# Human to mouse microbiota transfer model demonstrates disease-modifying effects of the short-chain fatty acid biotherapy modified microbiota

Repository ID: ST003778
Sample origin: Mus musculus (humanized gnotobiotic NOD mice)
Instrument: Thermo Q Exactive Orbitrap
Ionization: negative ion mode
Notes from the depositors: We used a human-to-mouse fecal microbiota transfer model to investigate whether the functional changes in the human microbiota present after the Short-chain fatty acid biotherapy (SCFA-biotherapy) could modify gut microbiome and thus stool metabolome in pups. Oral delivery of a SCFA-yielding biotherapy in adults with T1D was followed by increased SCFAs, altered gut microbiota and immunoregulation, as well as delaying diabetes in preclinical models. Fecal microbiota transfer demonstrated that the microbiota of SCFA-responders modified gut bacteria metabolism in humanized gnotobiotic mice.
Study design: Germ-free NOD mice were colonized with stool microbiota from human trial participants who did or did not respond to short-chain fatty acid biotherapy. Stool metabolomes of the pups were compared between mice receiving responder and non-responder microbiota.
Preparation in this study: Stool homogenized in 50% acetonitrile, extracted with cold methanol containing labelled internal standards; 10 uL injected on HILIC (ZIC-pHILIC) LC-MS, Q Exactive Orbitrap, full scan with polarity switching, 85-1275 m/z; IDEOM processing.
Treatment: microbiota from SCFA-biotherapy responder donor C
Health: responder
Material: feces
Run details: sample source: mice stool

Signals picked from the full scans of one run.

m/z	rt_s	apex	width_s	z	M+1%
255.0505	725	3.2e5	19	-	-
206.0668	725	3.0e5	26	-	-
440.1401	725	2.6e5	17	-	-
140.0352	725	2.5e5	23	-	-
132.0301	725	2.3e5	16	-	-
302.1072	726	1.9e6	23	1	12
204.0299	726	1.7e6	23	-	-
244.0460	726	1.6e6	15	-	-
211.0280	726	1.3e6	14	-	-
160.0401	726	3.9e5	22	-	-
283.9869	726	2.5e5	27	-	-
94.9804	727	1.7e6	13	-	-
323.0842	727	1.6e6	17	1	16
225.0492	727	3.4e5	18	-	-
373.0285	727	2.2e5	15	-	-
162.0307	728	9.6e5	26	-	-
393.1027	728	3.1e5	31	-	-
207.0393	728	2.9e5	13	-	-
157.0253	728	2.7e5	20	-	-
407.1656	728	2.2e5	32	-	-
361.1263	729	1.1e6	19	1	21
119.0348	729	9.0e5	23	-	-
185.0566	729	4.9e5	15	-	-
407.0680	729	2.8e5	15	-	-
149.0250	729	2.7e5	16	-	-
149.0614	729	2.4e5	15	-	-
203.0671	730	2.0e6	24	-	-
277.1165	730	5.5e5	15	-	-
233.0276	730	3.3e5	15	-	-
385.0600	730	2.7e5	16	-	-
276.9915	730	2.6e5	10	-	-
353.1197	730	2.4e5	8	-	-
299.0988	730	2.3e5	12	-	-
308.0888	730	2.2e5	5	-	-
316.1151	731	1.4e6	28	1	17
372.0255	731	1.3e6	15	-	-
239.1033	731	1.0e6	24	-	-
258.0978	731	9.7e5	51	-	-
269.1254	731	5.5e5	15	-	-
157.0617	731	5.3e5	19	-	-
345.0651	731	4.1e5	15	-	-
252.0496	731	3.5e5	27	-	-
338.0961	731	3.3e5	19	-	-
372.1502	731	3.1e5	11	-	-
263.0345	731	3.1e5	11	-	-
298.1050	731	2.4e5	88	-	-
347.0963	731	2.4e5	13	-	-
128.0716	732	9.4e5	16	-	-
276.1088	732	6.7e5	49	-	-
190.0543	732	5.9e5	12	-	-
244.0935	732	5.3e5	16	-	-
386.0951	732	2.4e5	28	-	-
203.0923	733	9.1e5	20	-	-
400.8670	733	5.0e5	53	-	-
284.0555	733	3.4e5	16	-	-
188.0927	733	3.1e5	38	-	-
149.0291	733	2.6e5	10	-	-
353.1462	733	2.5e5	32	-	-
293.0453	733	2.4e5	20	-	-
389.0568	733	1.1e6	38	1	18
149.0666	733	3.9e5	12	-	-
171.0273	734	9.8e5	17	-	-
149.0578	734	4.8e5	20	-	-
218.9941	734	4.3e5	12	-	-
287.1369	734	2.3e5	37	-	-
316.0659	735	1.4e6	18	1	13
569.1142	735	6.0e5	19	-	-
192.0425	735	5.5e5	16	-	-
211.0195	735	3.3e5	18	-	-
408.1507	735	2.4e5	41	-	-
383.0246	735	2.2e5	18	-	-
385.0923	736	1.0e6	19	-	-
179.0349	736	7.0e5	47	-	-
431.0235	736	6.4e5	55	-	-
827.1647	736	3.7e5	14	-	-
369.1776	736	3.0e5	15	-	-
302.0454	736	2.7e5	16	-	-
338.0485	736	2.7e5	20	-	-
207.0507	737	2.3e6	20	-	-
413.0796	737	8.6e5	14	-	-
333.1457	737	5.0e5	15	1	28
268.0129	737	3.3e5	22	-	-
315.0840	737	2.6e5	21	-	-
111.0198	737	2.2e5	14	-	-
334.8959	738	9.4e5	82	-	-
159.0298	738	3.7e5	75	-	-
410.0448	738	3.7e5	50	-	-
198.0770	738	2.5e5	73	-	-
471.0157	738	2.4e5	41	-	-
275.0768	739	2.5e6	21	1	12
205.0349	739	1.2e6	30	-	-
295.0874	739	9.1e5	21	-	-
381.0275	739	3.6e5	23	-	-
261.0972	739	3.3e5	19	-	-
234.0617	739	2.7e5	22	-	-
219.0316	739	2.5e5	9	-	-
237.0404	739	2.4e5	25	-	-
215.0560	740	1.6e6	19	-	-
259.0710	740	4.5e5	15	-	-
312.9141	740	4.5e5	79	-	-
181.0175	740	3.8e5	15	-	-
344.1457	740	2.4e5	48	-	-
511.0848	741	2.4e6	17	1	23
210.0775	741	6.1e5	28	-	-
533.0664	741	4.8e5	18	-	-
289.1047	741	4.0e5	52	-	-
229.0329	741	3.0e5	15	-	-
239.1148	742	1.0e6	17	-	-
204.0511	742	7.4e5	30	-	-
387.1405	742	4.1e5	17	-	-
413.5813	742	3.3e5	25	-	-
96.9881	742	3.1e5	80	-	-
272.1249	743	1.2e6	16	-	-
255.0391	743	8.8e5	13	-	-
282.0596	743	4.3e5	27	-	-
273.0834	743	2.3e5	37	-	-
122.0854	743	1.6e6	15	-	-
209.0123	743	2.4e5	35	-	-
294.1082	743	2.3e5	17	-	-
269.0694	744	2.1e6	17	1	13
233.1028	744	1.3e6	44	-	-
173.0817	744	1.3e6	45	1	15
397.1614	744	3.5e5	34	-	-
283.0677	744	3.1e5	15	-	-
152.9862	744	3.0e5	15	-	-
355.1621	744	2.5e5	16	-	-
200.0563	745	1.9e6	26	1	10
495.1461	745	3.2e5	15	-	-
309.0609	745	2.5e5	17	-	-
240.0279	745	2.2e5	15	-	-
216.0987	746	1.2e6	17	-	-
208.0471	746	5.9e5	13	-	-
324.1019	746	5.3e5	27	-	-
222.0495	746	2.6e5	15	-	-
396.0518	746	2.4e5	37	-	-
261.0612	746	2.3e5	58	-	-
150.0420	747	7.9e5	15	-	-
320.0986	747	5.7e5	50	-	-
114.0195	747	4.2e5	19	-	-
209.0909	747	2.6e5	18	-	-
294.0591	747	2.6e5	49	-	-
276.0482	747	2.5e5	19	-	-
256.0713	747	2.3e5	19	-	-
171.0409	748	1.6e6	17	1	8
187.1086	748	1.2e6	17	-	-
278.0878	748	1.1e6	29	-	-
185.0124	748	6.1e5	13	-	-
160.0614	748	4.4e5	44	-	-
172.0242	748	2.3e5	18	-	-
227.0667	748	2.2e5	29	-	-
221.0665	749	2.5e6	25	1	9
418.1450	749	2.7e5	17	-	-
180.9580	749	2.3e5	27	-	-
180.0776	750	1.8e6	21	-	-
228.0988	750	1.3e6	19	-	-
345.0804	750	6.9e5	17	-	-
272.9215	750	5.9e5	75	-	-
137.0351	750	4.4e5	30	-	-
203.9969	750	3.6e5	19	-	-
250.0812	750	3.1e5	16	-	-
181.0605	750	2.4e5	16	-	-
294.9032	751	1.5e6	90	-	-
202.0599	751	5.1e5	28	-	-
253.0714	751	4.2e5	39	-	-
150.0171	751	3.4e5	19	-	-
334.0517	751	3.3e5	25	-	-
228.9571	751	3.1e5	36	-	-
229.0277	751	2.9e5	16	-	-
192.9810	752	2.6e5	14	-	-
87.0086	753	3.3e5	19	-	-
242.0522	753	3.0e5	29	-	-
140.9780	753	2.3e6	115	-	-
304.0494	753	7.0e5	17	1	21
124.0014	753	3.7e5	45	-	-
89.0242	753	3.2e5	12	-	-
160.0401	753	2.5e5	16	-	-
210.0879	753	2.3e5	24	-	-
204.0876	753	2.2e5	56	-	-
136.0878	754	9.5e5	22	-	-
174.0406	754	5.4e5	18	-	-
197.0561	754	3.7e5	15	-	-
123.0562	754	3.6e5	17	-	-
242.1141	754	3.3e5	22	-	-
217.0353	754	3.0e5	23	-	-
594.2140	754	2.8e5	18	-	-
243.0985	754	2.6e5	49	-	-
222.0076	754	2.2e5	20	-	-
229.0181	755	1.1e6	16	-	-
159.0409	755	3.5e5	24	-	-
341.1468	755	3.2e5	21	-	-
328.1023	755	2.6e5	10	-	-
531.1500	755	2.6e5	10	-	-
208.0706	755	2.4e5	18	-	-
330.1305	755	2.4e5	48	-	-
266.0779	756	7.7e5	45	-	-
228.0264	757	1.9e6	17	-	-
163.0610	757	1.6e6	25	1	9
145.9835	757	6.9e5	93	-	-
268.0826	757	6.1e5	44	-	-
249.0049	757	5.1e5	18	-	-
198.0387	757	4.7e5	16	-	-
176.0643	757	3.5e5	14	-	-
132.5353	757	2.9e5	19	-	-
275.0231	757	2.7e5	23	-	-
155.0348	757	2.3e5	13	-	-
155.0018	758	7.8e5	13	-	-
304.1228	758	4.0e5	24	-	-
114.0462	758	3.4e5	9	-	-
220.0724	758	3.2e5	29	-	-
114.0414	758	2.9e5	15	-	-
385.1608	758	2.7e5	45	-	-
162.0192	758	2.3e5	7	-	-
381.1388	759	1.7e6	25	1	19
325.1010	759	7.8e5	22	-	-
120.0697	759	7.4e5	15	-	-
213.0879	759	6.7e5	25	-	-
403.1207	759	5.4e5	24	-	-
278.0452	759	4.4e5	12	-	-
366.1150	759	3.9e5	16	-	-
287.1247	759	3.8e5	25	-	-
341.0950	759	3.7e5	30	-	-
276.0733	759	3.4e5	17	-	-
122.9751	759	2.7e5	44	-	-
301.1255	759	2.5e5	34	-	-
128.0101	759	2.2e5	9	-	-
213.0772	759	2.2e5	62	-	-
132.0301	759	2.2e5	9	-	-
271.1297	760	1.4e6	16	1	15
158.0821	760	9.7e5	38	-	-
287.0519	760	7.0e5	15	1	21
182.0127	760	3.7e5	12	-	-
238.0308	760	3.4e5	15	-	-
215.0669	760	3.2e5	23	-	-
160.0977	760	2.2e5	8	-	-
154.0483	761	1.2e6	14	-	-
175.0720	761	7.6e5	20	-	-
257.0778	761	6.5e5	30	-	-
304.0663	761	4.4e5	22	-	-
513.3284	761	4.4e5	132	-	-
374.0239	761	2.8e5	15	-	-
255.0984	761	2.6e5	40	-	-
303.0709	761	2.5e5	42	-	-
515.3273	761	2.3e5	40	-	-
409.0416	762	2.2e6	59	-	-
168.0776	762	1.1e6	15	-	-
339.0955	762	1.0e6	21	1	22
352.0425	762	9.7e5	14	-	-
321.0825	762	5.2e5	17	-	-
713.4726	762	4.4e5	95	-	-
293.1116	762	3.1e5	17	-	-
282.0841	763	2.5e6	21	-	-
303.1195	763	2.4e6	28	-	-
94.9804	763	1.8e6	22	-	-
203.0671	763	1.6e6	18	-	-
300.1200	763	1.4e6	31	-	-
233.0665	763	7.1e5	35	-	-
297.1202	763	6.8e5	20	-	-
325.9842	763	5.6e5	16	-	-
289.1404	763	4.7e5	44	-	-
114.0643	763	3.9e5	8	-	-
365.9764	763	2.6e5	15	-	-
176.0926	763	2.3e5	14	-	-
276.0494	763	2.3e5	16	-	-
245.0429	763	2.4e6	19	-	-
178.0719	763	1.4e6	15	-	-
343.1027	763	5.3e5	26	-	-
267.0253	763	4.4e5	15	-	-
347.1103	763	3.7e5	24	-	-
391.1350	763	2.8e5	26	-	-
218.1032	763	2.8e5	39	-	-
225.0494	763	2.8e5	20	-	-
260.0126	763	2.4e5	15	-	-
201.0771	764	5.0e5	45	1	24
190.0719	764	4.2e5	38	-	-
373.1247	764	3.5e5	18	-	-
370.1251	764	3.3e5	13	-	-
439.1562	764	2.6e5	12	-	-
340.0641	764	2.5e5	15	-	-
350.0543	764	2.4e5	14	-	-
258.0466	764	2.2e5	12	-	-
173.0646	765	8.6e5	26	-	-
199.0279	765	3.9e5	23	-	-
286.1882	765	3.6e5	15	-	-
228.0624	765	2.3e5	13	-	-
319.1009	765	2.2e5	11	-	-
398.0744	766	2.2e6	25	1	13
234.0356	766	8.5e5	29	-	-
299.0883	766	6.7e5	22	-	-
205.0354	766	5.1e5	19	-	-
300.0071	766	4.7e5	20	-	-
798.1589	766	4.5e5	21	-	-
189.9426	766	2.8e5	65	-	-
311.0766	766	2.5e5	34	-	-
296.0999	767	2.3e6	22	1	15
196.0725	767	9.3e5	21	-	-
283.0929	767	4.9e5	20	-	-
335.1469	767	2.8e5	20	-	-
156.9430	768	1.1e6	168	-	-
318.0822	768	6.2e5	24	-	-
313.0564	768	4.8e5	15	-	-
156.0777	768	2.7e5	15	-	-
145.9785	768	2.3e5	81	-	-
296.9881	768	2.3e5	12	-	-
294.9912	768	2.2e5	25	-	-
797.1564	769	1.0e6	23	-	-
152.0828	769	4.9e5	21	-	-
213.0073	769	3.0e5	21	-	-
101.9889	769	2.7e5	141	-	-
162.0172	769	2.6e5	8	-	-
536.1650	769	2.6e5	16	-	-
306.0576	769	2.5e5	25	-	-
327.0694	769	2.4e5	37	-	-
321.0656	769	2.3e5	22	-	-
154.0144	770	1.8e6	26	-	-
302.0878	770	1.7e6	22	1	14
122.0246	770	1.2e6	16	-	-
398.5761	770	1.0e6	24	2	28
129.0192	770	1.0e6	32	-	-
231.0872	770	9.7e5	76	-	-
218.0545	770	3.6e5	19	-	-
325.0786	770	3.0e5	17	-	-
124.0072	770	2.9e5	15	-	-
357.0766	770	2.9e5	24	-	-
250.9395	770	2.2e5	82	-	-
268.9242	771	3.8e5	64	-	-
224.0672	771	2.6e5	16	-	-
405.0705	772	1.4e6	121	-	-
284.0757	772	6.6e5	66	-	-
193.0714	772	5.9e5	26	-	-
188.9950	772	4.0e5	12	-	-
144.0300	772	2.9e5	30	-	-
355.1504	772	2.4e5	20	-	-
246.0615	773	4.8e5	23	-	-
307.0964	773	4.7e5	19	-	-
258.1821	773	3.4e5	19	-	-
162.0770	773	7.9e5	16	-	-
281.0659	773	6.4e5	30	-	-
148.0767	773	3.8e5	19	-	-
154.0619	774	7.4e5	28	-	-
539.1026	774	2.8e5	31	-	-
126.9049	775	2.7e5	23	-	-
506.2096	775	2.4e5	19	-	-
545.1710	775	2.2e5	12	-	-
348.0814	776	7.0e5	17	-	-
183.0273	776	4.7e5	15	-	-
110.0246	776	4.6e5	28	-	-
326.0832	776	4.4e5	12	1	36
197.0678	776	4.1e5	18	-	-
319.1151	776	4.0e5	15	-	-
221.1223	776	2.8e5	14	-	-
185.0125	776	2.2e5	16	-	-
167.0209	778	1.4e6	14	-	-
284.0443	778	1.0e6	18	-	-
139.0374	778	3.3e5	8	-	-
370.0621	778	2.6e5	15	-	-
384.1644	778	2.6e5	25	-	-
193.0504	778	2.6e5	38	-	-
94.9804	779	1.9e6	15	-	-
158.1185	779	1.8e6	14	1	10
304.1021	779	1.0e6	15	1	15
113.0355	779	4.8e5	30	-	-
328.1333	779	3.7e5	21	-	-
536.1647	779	2.4e5	13	-	-
255.0622	779	2.4e5	15	-	-
190.0937	780	9.2e5	15	-	-
242.0411	780	8.2e5	16	-	-
99.0450	780	4.1e5	13	-	-
165.0259	780	3.3e5	8	-	-
174.9776	780	2.2e5	15	-	-
152.9957	781	1.6e6	15	-	-
365.0125	781	4.9e5	15	-	-
165.0176	781	4.4e5	3	-	-
165.0670	781	3.4e5	3	-	-
144.1028	781	3.4e5	12	-	-
343.0310	782	1.9e6	15	1	12
359.0893	782	5.3e5	16	1	30
132.0665	782	3.9e5	15	-	-
151.0611	782	3.1e5	16	-	-
145.0617	782	2.3e5	40	-	-
282.1088	783	9.0e5	25	-	-
288.1218	783	6.7e5	37	-	-
239.0767	783	5.6e5	54	-	-
238.0439	783	3.7e5	15	-	-
206.1033	783	3.7e5	13	-	-
211.0012	783	2.4e5	14	-	-
202.0485	783	2.4e6	17	1	11
187.0222	783	6.4e5	13	-	-
308.0127	783	4.5e5	15	-	-
151.0399	783	3.3e5	17	-	-
429.1475	783	2.4e5	21	-	-
362.1829	784	1.3e6	17	1	21
202.0719	784	1.3e6	48	-	-
677.4950	784	2.4e5	15	-	-
181.0701	785	1.1e6	17	-	-
258.1087	785	9.3e5	18	-	-
204.0510	785	7.3e5	18	-	-
296.0867	785	6.9e5	21	-	-
220.0614	785	6.7e5	17	-	-
300.0718	785	5.8e5	27	-	-
306.1199	785	4.5e5	24	-	-
